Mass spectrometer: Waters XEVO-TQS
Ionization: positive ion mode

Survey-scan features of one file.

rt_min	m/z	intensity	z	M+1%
2.80	251.149	6.4e6	-	-
2.80	253.133	6.3e6	-	-
2.80	250.509	6.3e6	-	-
2.80	253.197	5.6e6	-	-
2.80	161.520	5.6e6	-	-
2.80	252.621	5.6e6	-	-
2.80	359.082	5.6e6	-	-
2.80	163.569	5.5e6	-	-
2.80	119.137	5.5e6	-	-
2.80	252.493	5.4e6	-	-
2.80	356.713	5.4e6	-	-
2.80	251.213	5.2e6	-	-
2.85	164.209	6.5e6	-	-
2.95	200.125	2.6e7	-	-
2.95	200.189	2.5e7	-	-
2.95	200.061	2.5e7	-	-
2.95	139.561	2.4e7	-	-
2.95	199.805	2.3e7	-	-
2.95	199.869	2.2e7	-	-
2.95	199.741	1.9e7	-	-
2.95	199.677	1.7e7	-	-
2.95	199.613	1.5e7	-	-
2.95	262.608	1.5e7	-	-
2.95	200.317	1.5e7	-	-
2.95	262.544	1.2e7	-	-
2.95	199.549	1.1e7	-	-
2.95	165.106	1.1e7	-	-
2.95	165.042	1.0e7	-	-
2.95	201.022	9.5e6	-	-
2.95	262.480	8.8e6	-	-
2.95	200.894	8.3e6	-	-
2.95	165.170	8.0e6	-	-
2.95	200.829	8.0e6	-	-
2.95	200.765	7.6e6	-	-
2.95	201.150	7.4e6	-	-
2.95	200.701	7.1e6	-	-
2.95	184.056	6.9e6	-	-
2.95	200.637	6.8e6	-	-
2.95	201.278	6.6e6	-	-
2.95	123.939	5.7e6	-	-
2.95	124.067	5.7e6	-	-
2.95	124.003	5.6e6	-	-
2.95	183.736	5.3e6	-	-
2.95	278.933	5.2e6	-	-
3.01	199.997	2.7e7	-	-
3.01	199.933	2.5e7	-	-
3.01	200.253	2.2e7	-	-
3.01	164.978	1.2e7	-	-
3.01	164.850	1.1e7	-	-
3.01	200.381	1.1e7	-	-
3.01	164.914	9.8e6	-	-
3.01	165.298	9.7e6	-	-
3.01	200.958	9.2e6	-	-
3.01	164.786	9.0e6	-	-
3.01	164.593	8.9e6	-	-
3.01	164.722	8.6e6	-	-
3.01	165.234	8.5e6	-	-
3.01	164.658	7.9e6	-	-
3.01	183.928	7.3e6	-	-
3.01	157.551	6.3e6	-	-
3.01	123.811	6.0e6	-	-
3.01	183.800	5.8e6	-	-
3.01	124.195	5.7e6	-	-
3.01	159.792	5.7e6	-	-
3.01	184.248	5.6e6	-	-
3.01	159.728	5.6e6	-	-
3.01	123.747	5.4e6	-	-
3.01	124.259	5.3e6	-	-
3.06	268.946	4.5e7	-	-
3.06	268.818	4.2e7	-	-
3.06	268.754	4.2e7	-	-
3.06	269.138	3.8e7	-	-
3.06	268.882	3.8e7	-	-
3.06	269.010	3.7e7	-	-
3.06	128.869	3.7e7	-	-
3.06	128.997	3.5e7	-	-
3.06	129.125	3.4e7	-	-
3.06	129.061	3.4e7	-	-
3.06	128.933	3.4e7	-	-
3.06	128.805	3.2e7	-	-
3.06	128.741	3.2e7	-	-
3.06	128.613	3.1e7	-	-
3.06	128.677	3.1e7	-	-
3.06	129.189	2.8e7	-	-
3.06	129.253	2.3e7	-	-
3.06	262.800	2.2e7	-	-
3.06	263.056	2.2e7	-	-
3.06	262.992	2.0e7	-	-
3.06	128.549	2.0e7	-	-
3.06	263.120	1.9e7	-	-
3.06	262.928	1.8e7	-	-
3.06	344.742	1.8e7	-	-
3.06	262.672	1.7e7	-	-
3.06	345.062	1.7e7	-	-
3.06	262.736	1.7e7	-	-
3.06	263.184	1.7e7	-	-
3.06	345.126	1.6e7	-	-
3.06	262.864	1.6e7	-	-
3.06	344.998	1.6e7	-	-
3.06	344.678	1.5e7	-	-
3.06	344.614	1.5e7	-	-
3.06	344.806	1.5e7	-	-
3.06	344.870	1.5e7	-	-
3.06	263.248	1.4e7	-	-
3.06	344.934	1.4e7	-	-
3.06	269.394	1.4e7	-	-
3.06	344.550	1.3e7	-	-
3.06	129.317	1.1e7	-	-
3.06	263.312	9.7e6	-	-
3.06	268.434	7.4e6	-	-
3.74	347.943	5.7e6	-	-
5.36	165.106	5.4e6	-	-
5.79	178.998	5.3e6	-	-
5.79	141.161	5.2e6	-	-
5.84	140.009	5.5e7	-	-
5.84	139.945	5.4e7	-	-
5.84	139.881	5.3e7	-	-
5.84	140.073	4.9e7	-	-
5.84	139.817	4.8e7	-	-
5.84	139.753	4.7e7	-	-
5.84	140.201	4.4e7	-	-
5.84	140.265	3.8e7	-	-
5.84	180.919	2.8e7	-	-
5.84	181.111	2.8e7	-	-
5.84	139.561	2.6e7	-	-
5.84	181.047	2.6e7	-	-
5.84	181.175	2.6e7	-	-
5.84	180.855	2.5e7	-	-
5.84	180.791	2.5e7	-	-
5.84	181.239	2.5e7	-	-
5.84	140.329	2.4e7	-	-
5.84	180.727	2.1e7	-	-
5.84	180.663	2.0e7	-	-
5.84	181.303	1.8e7	-	-
5.84	181.367	1.4e7	-	-
5.84	157.807	1.1e7	-	-
5.84	139.497	1.1e7	-	-
5.84	157.935	9.9e6	-	-
5.84	158.063	9.4e6	-	-
5.84	298.074	9.2e6	-	-
5.84	158.191	8.6e6	-	-
5.84	157.871	8.4e6	-	-
5.84	199.933	8.0e6	-	-
5.84	297.818	7.5e6	-	-
5.84	157.679	7.5e6	-	-
5.84	138.792	7.3e6	-	-
5.84	200.125	7.3e6	-	-
5.84	200.061	7.2e6	-	-
5.84	138.985	7.1e6	-	-
5.84	98.074	7.1e6	-	-
5.84	97.881	7.0e6	-	-
5.84	138.921	7.0e6	-	-
5.84	200.317	6.9e6	-	-
5.84	200.189	6.8e6	-	-
5.84	97.753	6.8e6	-	-
5.84	297.946	6.8e6	-	-
5.84	297.754	6.8e6	-	-
5.84	97.817	6.7e6	-	-
5.84	139.113	6.7e6	-	-
5.84	298.010	6.6e6	-	-
5.84	198.845	6.5e6	-	-
5.84	298.138	6.4e6	-	-
5.84	198.909	6.0e6	-	-
5.84	199.997	6.0e6	-	-
5.84	199.805	5.9e6	-	-
5.84	255.822	5.9e6	-	-
5.84	214.082	5.9e6	-	-
5.84	158.319	5.7e6	-	-
5.84	297.562	5.7e6	-	-
5.84	138.857	5.7e6	-	-
5.84	297.626	5.6e6	-	-
5.84	256.911	5.5e6	-	-
5.84	139.305	5.5e6	-	-
5.84	199.165	5.5e6	-	-
5.84	138.728	5.5e6	-	-
5.84	298.202	5.4e6	-	-
5.84	138.600	5.2e6	-	-
5.89	140.137	4.9e7	-	-
5.89	139.689	4.4e7	-	-
5.89	139.625	3.7e7	-	-
5.89	180.983	2.4e7	-	-
5.89	180.599	1.4e7	-	-
5.89	157.999	1.2e7	-	-
5.89	140.393	1.2e7	-	-
5.89	158.127	9.9e6	-	-
5.89	180.535	8.8e6	-	-
5.89	157.743	8.4e6	-	-
5.89	255.758	8.3e6	-	-
5.89	98.202	7.6e6	-	-
5.89	158.255	7.2e6	-	-
5.89	98.009	7.1e6	-	-
5.89	98.138	6.7e6	-	-
5.89	97.945	6.6e6	-	-
5.89	256.975	6.5e6	-	-
5.89	199.101	6.4e6	-	-
5.89	157.615	6.4e6	-	-
5.89	139.177	6.3e6	-	-
5.89	139.049	6.2e6	-	-
5.89	255.886	6.2e6	-	-
5.89	199.037	6.2e6	-	-
5.89	297.690	5.7e6	-	-
5.89	200.253	5.6e6	-	-
5.89	256.142	5.5e6	-	-
5.89	256.014	5.3e6	-	-
5.89	255.950	5.3e6	-	-
5.94	297.882	6.9e6	-	-
5.94	199.741	6.7e6	-	-
6.00	181.431	7.6e6	-	-
6.05	199.869	6.8e6	-	-
14.91	744.233	1.8e7	-	-
14.91	623.323	1.1e7	-	-
14.91	623.259	9.0e6	-	-
14.91	513.353	8.9e6	-	-
14.91	491.397	8.4e6	-	-
14.91	745.193	8.3e6	-	-
14.91	513.417	7.5e6	-	-
14.91	645.726	7.3e6	-	-
14.91	513.481	6.8e6	-	-
14.91	535.181	6.8e6	-	-
15.17	303.772	1.2e8	-	-
15.17	304.668	1.1e8	-	-
15.17	305.308	8.9e7	-	-
15.17	305.244	8.7e7	-	-
15.17	305.180	8.7e7	-	-
15.17	305.116	8.6e7	-	-
15.17	305.372	8.5e7	-	-
15.17	305.052	8.0e7	-	-
15.17	305.436	7.8e7	-	-
15.17	304.988	7.8e7	-	-
15.17	304.732	7.4e7	-	-
15.17	304.924	7.3e7	-	-
15.17	305.500	7.2e7	-	-
15.17	304.860	6.9e7	-	-
15.17	304.796	6.4e7	-	-
15.17	346.214	1.0e7	-	-
15.17	345.958	9.5e6	-	-
15.17	346.342	9.2e6	-	-
15.17	348.327	8.7e6	-	-
15.17	346.150	8.2e6	-	-
15.17	346.406	8.0e6	-	-
15.17	346.086	7.0e6	-	-
15.17	346.534	6.4e6	-	-
15.17	345.894	6.0e6	-	-
15.17	346.470	6.0e6	-	-
15.17	348.583	5.9e6	-	-
15.22	304.092	1.3e8	-	-
15.22	304.156	1.3e8	-	-
15.22	332.323	1.3e8	-	-
15.22	304.220	1.3e8	-	-
15.22	332.387	1.3e8	-	-
15.22	304.284	1.3e8	-	-
15.22	332.451	1.3e8	-	-
15.22	332.515	1.3e8	-	-
15.22	304.348	1.3e8	-	-
15.22	332.579	1.3e8	-	-
15.22	304.412	1.3e8	-	-
15.22	304.476	1.3e8	-	-
15.22	332.643	1.3e8	-	-
15.22	304.540	1.3e8	-	-
15.22	304.604	1.3e8	-	-
15.22	304.028	1.3e8	-	-
15.22	303.964	1.3e8	-	-
15.22	332.259	1.3e8	-	-
15.22	332.195	1.3e8	-	-
15.22	332.131	1.3e8	-	-
15.22	332.067	1.3e8	-	-
15.22	331.939	1.3e8	-	-
15.22	332.003	1.3e8	-	-
15.22	331.875	1.3e8	-	-
15.22	331.811	1.3e8	-	-
15.22	303.836	1.3e8	-	-
15.22	303.900	1.3e8	-	-
15.22	332.707	1.2e8	-	-
15.22	333.283	1.2e8	-	-
15.22	333.347	1.2e8	-	-
15.22	333.219	1.2e8	-	-
15.22	333.411	1.2e8	-	-
15.22	333.155	1.1e8	-	-
15.22	333.091	1.1e8	-	-
15.22	333.027	1.0e8	-	-
15.22	333.475	1.0e8	-	-
15.22	333.539	9.8e7	-	-
15.22	332.899	9.5e7	-	-
15.22	331.747	9.4e7	-	-
15.22	332.963	9.3e7	-	-
15.22	332.835	9.3e7	-	-
15.22	332.771	8.7e7	-	-
15.22	333.603	7.4e7	-	-
15.22	333.667	5.2e7	-	-
15.22	331.683	3.0e7	-	-
15.22	333.731	2.7e7	-	-
15.22	333.795	1.9e7	-	-
15.22	333.859	1.6e7	-	-
15.22	334.435	1.6e7	-	-
15.22	334.115	1.5e7	-	-
15.22	334.371	1.4e7	-	-
15.22	179.126	8.2e6	-	-
15.28	360.234	7.0e7	-	-
15.28	360.362	6.9e7	-	-
15.28	360.170	6.7e7	-	-
15.28	360.298	6.6e7	-	-
15.28	360.426	6.5e7	-	-
15.28	360.106	6.4e7	-	-
15.28	360.042	6.1e7	-	-
15.28	360.490	5.9e7	-	-
15.28	359.978	5.5e7	-	-
15.28	359.914	5.1e7	-	-
15.28	360.554	5.1e7	-	-
15.28	360.618	4.6e7	-	-
15.28	359.850	4.1e7	-	-
15.28	360.682	2.8e7	-	-
15.28	361.002	2.1e7	-	-
15.28	361.386	2.0e7	-	-
15.28	359.786	2.0e7	-	-
15.28	361.194	2.0e7	-	-
15.28	361.130	2.0e7	-	-
15.28	361.258	2.0e7	-	-
15.28	361.322	1.9e7	-	-
15.28	360.746	1.8e7	-	-
15.28	360.810	1.7e7	-	-
15.28	361.066	1.7e7	-	-
15.28	361.514	1.7e7	-	-
15.28	361.450	1.7e7	-	-
15.28	360.874	1.6e7	-	-
15.28	360.938	1.6e7	-	-
15.28	361.578	1.3e7	-	-
15.28	361.642	1.1e7	-	-
15.28	178.998	1.1e7	-	-
15.28	178.742	8.8e6	-	-
15.28	178.806	8.1e6	-	-
15.28	118.305	7.8e6	-	-
15.28	178.614	7.4e6	-	-
15.28	178.678	7.3e6	-	-
15.28	118.369	7.3e6	-	-
15.28	359.722	6.8e6	-	-
15.28	361.706	6.4e6	-	-
15.28	117.729	6.0e6	-	-
15.28	361.770	5.3e6	-	-
15.28	161.649	5.3e6	-	-
15.33	179.062	1.1e7	-	-
15.33	179.190	1.1e7	-	-
15.33	118.113	1.0e7	-	-
15.33	118.049	9.7e6	-	-
15.33	117.985	9.1e6	-	-
15.33	178.870	9.1e6	-	-
15.33	179.254	9.1e6	-	-
15.33	178.934	8.5e6	-	-
15.33	117.921	7.7e6	-	-
15.33	117.793	6.3e6	-	-
15.33	161.777	6.1e6	-	-
15.33	268.178	5.3e6	-	-
15.40	118.177	1.1e7	-	-
15.40	117.857	9.8e6	-	-
15.40	118.241	9.6e6	-	-
15.40	269.778	6.4e6	-	-
15.40	721.447	6.3e6	-	-
15.40	721.191	6.2e6	-	-
15.40	721.383	5.8e6	-	-
15.40	721.319	5.7e6	-	-
15.40	721.703	5.2e6	-	-
15.51	179.318	6.8e6	-	-
15.51	269.586	5.6e6	-	-
15.56	267.986	8.7e6	-	-
15.56	267.794	6.6e6	-	-
15.56	267.922	6.4e6	-	-
15.56	267.538	6.0e6	-	-
15.56	269.650	5.5e6	-	-
15.56	270.162	5.4e6	-	-
15.61	269.714	6.3e6	-	-
15.66	268.050	7.0e6	-	-
15.66	267.602	6.2e6	-	-
15.66	267.666	5.5e6	-	-
15.72	270.034	7.2e6	-	-
15.72	267.858	6.1e6	-	-
15.72	269.842	6.0e6	-	-
15.77	267.730	6.1e6	-	-
15.88	268.114	5.8e6	-	-
15.98	269.970	6.8e6	-	-
15.98	270.098	6.4e6	-	-
16.19	269.906	5.6e6	-	-
16.45	810.288	5.3e6	-	-
16.45	824.241	5.3e6	-	-
16.45	824.305	5.3e6	-	-
16.51	336.932	5.5e6	-	-
16.56	336.868	6.3e6	-	-
16.56	824.625	5.5e6	-	-
16.56	645.341	5.3e6	-	-
16.61	183.288	6.6e6	-	-
16.72	337.060	7.6e6	-	-
16.82	345.702	5.5e6	-	-
16.88	183.224	5.4e6	-	-
16.98	337.188	6.1e6	-	-
17.51	338.404	1.3e7	-	-
17.51	338.468	1.0e7	-	-
17.51	338.533	8.9e6	-	-
17.51	337.828	7.6e6	-	-
17.56	338.340	1.5e7	-	-
17.56	338.212	1.4e7	-	-
17.56	338.148	1.4e7	-	-
17.56	338.276	1.3e7	-	-
